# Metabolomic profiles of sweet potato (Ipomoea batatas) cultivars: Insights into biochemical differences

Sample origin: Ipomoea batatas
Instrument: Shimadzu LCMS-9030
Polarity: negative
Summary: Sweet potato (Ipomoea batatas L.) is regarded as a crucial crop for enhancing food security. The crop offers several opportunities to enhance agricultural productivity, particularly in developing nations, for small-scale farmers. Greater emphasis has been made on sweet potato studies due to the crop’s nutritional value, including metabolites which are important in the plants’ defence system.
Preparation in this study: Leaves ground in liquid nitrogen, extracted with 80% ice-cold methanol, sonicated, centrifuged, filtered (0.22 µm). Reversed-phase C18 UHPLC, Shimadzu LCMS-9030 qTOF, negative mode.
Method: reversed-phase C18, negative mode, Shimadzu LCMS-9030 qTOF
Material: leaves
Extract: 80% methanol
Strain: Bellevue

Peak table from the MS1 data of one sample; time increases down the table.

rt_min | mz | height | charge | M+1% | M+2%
3.47 | 452.128 | 1.1e3 | - | - | -
3.47 | 767.183 | 9.4e2 | - | - | -
3.47 | 781.200 | 9.1e2 | - | - | -
3.48 | 481.100 | 2.1e3 | 1 | 49 | -
3.48 | 911.238 | 1.9e3 | - | - | -
3.48 | 365.074 | 1.7e3 | - | - | -
3.48 | 503.116 | 1.1e3 | - | - | -
3.48 | 927.209 | 1.1e3 | - | - | -
3.48 | 547.142 | 1.1e3 | - | - | -
3.48 | 543.046 | 2.4e3 | 1 | 33 | -
3.48 | 445.108 | 1.4e3 | - | - | -
3.48 | 555.116 | 1.2e3 | - | - | -
3.49 | 327.049 | 2.0e3 | - | - | -
3.49 | 429.141 | 1.2e3 | - | - | -
3.49 | 636.141 | 1.2e3 | 1 | 53 | -
3.49 | 593.111 | 9.4e2 | - | - | -
3.50 | 923.249 | 2.4e3 | 1 | 46 | -
3.50 | 457.136 | 1.4e3 | - | - | -
3.50 | 663.156 | 1.1e3 | - | - | -
3.50 | 737.174 | 1.0e3 | - | - | -
3.50 | 717.172 | 2.1e3 | - | - | -
3.50 | 660.165 | 1.0e3 | - | - | -
3.50 | 303.088 | 9.0e2 | - | - | -
3.51 | 443.058 | 8.1e2 | - | - | -
3.51 | 364.079 | 3.0e3 | - | - | -
3.51 | 931.221 | 1.5e3 | 1 | 47 | -
3.51 | 659.165 | 2.8e3 | - | - | -
3.51 | 954.251 | 1.2e3 | - | - | -
3.51 | 511.109 | 9.1e2 | - | - | -
3.51 | 733.164 | 8.7e2 | - | - | -
3.52 | 515.121 | 1.8e3 | - | - | -
3.52 | 751.153 | 1.5e3 | - | - | -
3.52 | 353.653 | 1.3e3 | - | - | -
3.52 | 353.630 | 1.1e3 | - | - | -
3.52 | 354.435 | 9.6e2 | - | - | -
3.52 | 482.128 | 9.6e2 | - | - | -
3.52 | 681.148 | 2.4e3 | 1 | 32 | -
3.52 | 376.074 | 1.5e3 | - | - | -
3.52 | 761.143 | 1.2e3 | - | - | -
3.52 | 353.677 | 8.4e2 | - | - | -
3.52 | 658.158 | 2.3e3 | - | - | -
3.52 | 354.208 | 1.5e3 | - | - | -
3.52 | 353.361 | 1.1e3 | - | - | -
3.52 | 973.226 | 1.0e3 | - | - | -
3.53 | 979.238 | 3.2e3 | 1 | 49 | 32
3.53 | 353.456 | 1.2e3 | - | - | -
3.53 | 353.773 | 1.2e3 | 2 | 71 | -
3.53 | 718.176 | 8.9e2 | - | - | -
3.53 | 466.113 | 2.8e3 | 2 | 49 | -
3.53 | 353.564 | 1.7e3 | - | - | -
3.53 | 305.175 | 1.5e3 | - | - | -
3.53 | 660.170 | 1.2e3 | - | - | -
3.53 | 353.403 | 1.1e3 | - | - | -
3.53 | 966.260 | 2.0e3 | - | - | -
3.54 | 461.167 | 1.4e3 | - | - | -
3.54 | 354.302 | 1.0e3 | 3 | 52 | -
3.54 | 772.201 | 8.9e2 | - | - | -
3.54 | 825.209 | 8.9e2 | - | - | -
3.54 | 354.366 | 8.7e2 | - | - | -
3.54 | 837.151 | 8.7e2 | - | - | -
3.54 | 354.188 | 8.4e2 | 2 | 65 | -
3.54 | 475.118 | 2.8e3 | 2 | 62 | -
3.54 | 353.481 | 1.3e3 | - | - | -
3.55 | 451.062 | 2.0e3 | - | - | -
3.55 | 354.430 | 9.6e2 | - | - | -
3.55 | 354.327 | 8.6e2 | - | - | -
3.55 | 715.170 | 1.2e3 | - | - | -
3.55 | 353.673 | 9.2e2 | - | - | -
3.55 | 733.167 | 8.2e2 | - | - | -
3.55 | 929.217 | 1.5e3 | - | - | -
3.55 | 354.232 | 1.1e3 | - | - | -
3.55 | 721.165 | 8.6e2 | - | - | -
3.56 | 357.084 | 8.3e2 | - | - | -
3.56 | 707.327 | 1.7e3 | - | - | -
3.56 | 613.142 | 9.9e2 | - | - | -
3.56 | 353.607 | 8.4e2 | - | - | -
3.56 | 837.193 | 2.3e3 | - | - | -
3.56 | 443.157 | 1.9e3 | - | - | -
3.57 | 927.218 | 9.8e2 | - | - | -
3.57 | 353.336 | 8.9e2 | - | - | -
3.57 | 599.203 | 1.6e3 | - | - | -
3.57 | 711.157 | 1.6e3 | - | - | -
3.57 | 737.144 | 1.4e3 | - | - | -
3.57 | 706.171 | 9.4e2 | - | - | -
3.57 | 737.071 | 9.4e2 | - | - | -
3.57 | 387.129 | 8.9e2 | - | - | -
3.57 | 815.171 | 1.6e3 | - | - | -
3.58 | 353.199 | 1.9e3 | - | - | -
3.58 | 839.205 | 1.4e3 | - | - | -
3.58 | 437.147 | 1.2e3 | - | - | -
3.58 | 383.045 | 2.2e3 | - | - | -
3.58 | 838.197 | 1.1e3 | - | - | -
3.58 | 442.102 | 9.3e2 | - | - | -
3.58 | 404.150 | 1.7e3 | - | - | -
3.58 | 516.138 | 1.4e3 | - | - | -
3.58 | 425.167 | 9.4e2 | - | - | -
3.58 | 533.232 | 9.3e2 | - | - | -
3.58 | 895.198 | 9.1e2 | - | - | -
3.59 | 713.172 | 1.6e3 | 1 | 52 | -
3.59 | 553.134 | 1.3e3 | - | - | -
3.59 | 338.096 | 1.2e3 | - | - | -
3.59 | 499.147 | 1.1e3 | - | - | -
3.59 | 667.179 | 1.0e3 | - | - | -
3.59 | 433.598 | 8.6e2 | - | - | -
3.59 | 820.225 | 1.9e3 | 1 | 47 | -
3.59 | 477.105 | 1.4e3 | - | - | -
3.59 | 493.136 | 1.1e3 | - | - | -
3.59 | 391.141 | 1.0e3 | - | - | -
3.59 | 439.125 | 9.8e2 | - | - | -
3.59 | 865.215 | 9.7e2 | - | - | -
3.59 | 510.134 | 9.4e2 | - | - | -
3.59 | 712.162 | 8.6e2 | - | - | -
3.60 | 887.224 | 2.6e3 | 1 | 53 | -
3.60 | 892.204 | 1.6e3 | - | - | -
3.60 | 563.162 | 1.6e3 | - | - | -
3.60 | 555.117 | 1.6e3 | - | - | -
3.60 | 629.073 | 1.1e3 | - | - | -
3.60 | 397.115 | 2.4e3 | 1 | 26 | -
3.60 | 693.174 | 1.6e3 | - | - | -
3.60 | 855.210 | 1.6e3 | - | - | -
3.60 | 409.061 | 1.3e3 | - | - | -
3.60 | 433.208 | 1.7e3 | - | - | -
3.60 | 857.218 | 1.0e3 | - | - | -
3.60 | 593.133 | 9.6e2 | - | - | -
3.60 | 816.173 | 8.8e2 | - | - | -
3.60 | 570.134 | 8.2e2 | - | - | -
3.61 | 817.182 | 1.1e3 | - | - | -
3.61 | 869.417 | 8.6e2 | - | - | -
3.61 | 423.075 | 1.6e3 | - | - | -
3.61 | 465.105 | 1.5e3 | - | - | -
3.61 | 521.131 | 1.2e3 | - | - | -
3.61 | 924.251 | 1.1e3 | - | - | -
3.61 | 667.170 | 9.6e2 | - | - | -
3.61 | 739.684 | 8.8e2 | - | - | -
3.61 | 455.155 | 8.7e2 | - | - | -
3.61 | 433.098 | 2.3e3 | - | - | -
3.61 | 788.197 | 1.2e3 | - | - | -
3.61 | 438.141 | 1.1e3 | - | - | -
3.61 | 389.174 | 1.1e3 | - | - | -
3.61 | 870.399 | 9.6e2 | - | - | -
3.62 | 868.205 | 2.7e3 | - | - | -
3.62 | 769.204 | 2.1e3 | 1 | 47 | -
3.62 | 295.083 | 1.4e3 | - | - | -
3.62 | 780.199 | 1.2e3 | - | - | -
3.62 | 471.115 | 1.0e3 | - | - | -
3.62 | 893.206 | 9.9e2 | - | - | -
3.62 | 545.148 | 9.7e2 | - | - | -
3.62 | 469.174 | 9.2e2 | - | - | -
3.62 | 700.166 | 8.1e2 | - | - | -
3.62 | 927.228 | 2.1e3 | 1 | 46 | -
3.62 | 462.110 | 1.4e3 | - | - | -
3.62 | 570.130 | 1.2e3 | 2 | 54 | -
3.62 | 891.201 | 3.1e3 | - | - | -
3.62 | 399.130 | 2.4e3 | 1 | 23 | -
3.62 | 401.145 | 1.2e3 | - | - | -
3.62 | 381.083 | 1.2e3 | - | - | -
3.62 | 445.096 | 1.1e3 | 2 | 63 | -
3.63 | 787.195 | 1.8e3 | - | - | -
3.63 | 609.147 | 1.7e3 | - | - | -
3.63 | 623.163 | 1.6e3 | - | - | -
3.63 | 485.131 | 9.5e2 | - | - | -
3.63 | 732.175 | 8.7e2 | - | - | -
3.63 | 980.278 | 2.9e3 | - | - | -
3.63 | 273.008 | 2.7e3 | - | - | -
3.63 | 383.099 | 2.5e3 | - | - | -
3.63 | 427.126 | 1.7e3 | - | - | -
3.63 | 455.097 | 9.6e2 | - | - | -
3.63 | 692.169 | 2.7e3 | - | - | -
3.63 | 691.155 | 1.7e3 | - | - | -
3.63 | 870.379 | 1.3e3 | - | - | -
3.63 | 437.118 | 9.6e2 | - | - | -
3.64 | 948.252 | 2.7e3 | - | - | -
3.64 | 449.109 | 1.5e3 | - | - | -
3.64 | 907.217 | 1.5e3 | 1 | 49 | -
3.64 | 524.125 | 1.4e3 | 2 | 70 | -
3.64 | 523.117 | 1.3e3 | - | - | -
3.64 | 569.124 | 1.1e3 | - | - | -
3.64 | 905.238 | 1.0e3 | - | - | -
3.64 | 458.114 | 9.2e2 | - | - | -
3.64 | 535.206 | 8.9e2 | - | - | -
3.64 | 463.090 | 8.9e2 | - | - | -
3.64 | 883.198 | 8.2e2 | - | - | -
3.64 | 926.231 | 3.0e3 | - | - | -
3.64 | 917.238 | 2.3e3 | 1 | 53 | -
3.64 | 468.163 | 2.1e3 | - | - | -
3.64 | 351.130 | 1.6e3 | - | - | -
3.64 | 380.165 | 1.5e3 | - | - | -
3.64 | 167.035 | 1.3e3 | - | - | -
3.64 | 836.191 | 9.3e2 | - | - | -
3.65 | 451.104 | 3.3e3 | - | - | -
3.65 | 535.630 | 1.5e3 | 2 | 70 | -
3.65 | 829.186 | 1.2e3 | 1 | 59 | -
3.65 | 899.226 | 1.0e3 | - | - | -
3.65 | 653.172 | 9.9e2 | - | - | -
3.65 | 474.112 | 9.9e2 | - | - | -
3.65 | 545.122 | 8.4e2 | - | - | -
3.65 | 950.241 | 1.9e3 | - | - | -
3.65 | 692.671 | 1.8e3 | - | - | -
3.65 | 789.191 | 1.4e3 | - | - | -
3.65 | 913.200 | 1.0e3 | - | - | -
